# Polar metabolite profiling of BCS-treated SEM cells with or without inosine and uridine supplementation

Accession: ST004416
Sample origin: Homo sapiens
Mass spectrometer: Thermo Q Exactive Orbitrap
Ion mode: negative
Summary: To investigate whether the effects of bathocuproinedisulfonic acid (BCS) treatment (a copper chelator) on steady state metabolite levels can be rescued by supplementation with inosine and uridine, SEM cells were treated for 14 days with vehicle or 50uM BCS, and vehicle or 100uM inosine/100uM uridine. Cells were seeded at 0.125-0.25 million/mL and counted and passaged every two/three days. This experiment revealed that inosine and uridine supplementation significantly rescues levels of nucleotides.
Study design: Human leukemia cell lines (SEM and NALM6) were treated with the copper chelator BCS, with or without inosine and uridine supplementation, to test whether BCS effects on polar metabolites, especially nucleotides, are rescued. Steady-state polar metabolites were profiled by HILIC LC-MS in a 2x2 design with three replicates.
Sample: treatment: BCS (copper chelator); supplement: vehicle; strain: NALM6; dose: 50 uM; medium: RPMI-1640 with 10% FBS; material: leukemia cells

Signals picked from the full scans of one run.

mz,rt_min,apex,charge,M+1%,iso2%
249.977,0.10,3.7e4,-,-,-
134.037,0.12,5.2e4,-,-,-
149.037,0.12,2.5e4,-,-,-
241.145,0.14,2.7e4,-,-,-
211.146,0.14,2.6e4,-,-,-
163.114,0.18,4.3e5,1,12,-
125.902,0.18,4.5e4,-,-,-
490.874,0.18,2.7e4,-,-,-
143.036,0.18,2.7e4,-,-,-
269.101,0.20,4.2e4,-,-,-
346.872,0.20,3.0e4,-,-,-
170.029,0.20,2.7e4,-,-,-
167.059,0.20,2.6e4,-,-,-
138.021,0.22,8.4e5,-,-,-
201.114,0.22,2.9e4,-,-,-
388.969,0.22,2.9e4,-,-,-
77.970,0.22,2.8e4,-,-,-
398.942,0.22,2.6e4,-,-,-
149.098,0.24,2.7e4,-,-,-
89.024,0.28,5.0e5,-,-,-
211.098,0.28,3.1e4,-,-,-
223.029,0.28,2.6e4,-,-,-
197.978,0.30,2.8e4,-,-,-
141.057,0.30,2.5e4,-,-,-
744.956,0.32,3.0e4,-,-,-
82.041,0.34,2.7e4,-,-,-
122.037,0.34,2.6e4,-,-,-
180.043,0.34,2.5e4,-,-,-
132.058,0.36,8.5e4,-,-,-
120.058,0.36,4.6e4,-,-,-
118.043,0.36,3.8e4,-,-,-
135.058,0.36,2.9e4,-,-,-
92.026,0.36,2.8e4,-,-,-
138.021,0.38,7.8e5,-,-,-
200.175,0.38,2.5e4,-,-,-
163.064,0.40,4.6e4,-,-,-
121.053,0.40,4.4e4,-,-,-
200.987,0.40,2.7e4,-,-,-
202.002,0.40,2.6e4,-,-,-
141.022,0.42,3.8e4,-,-,-
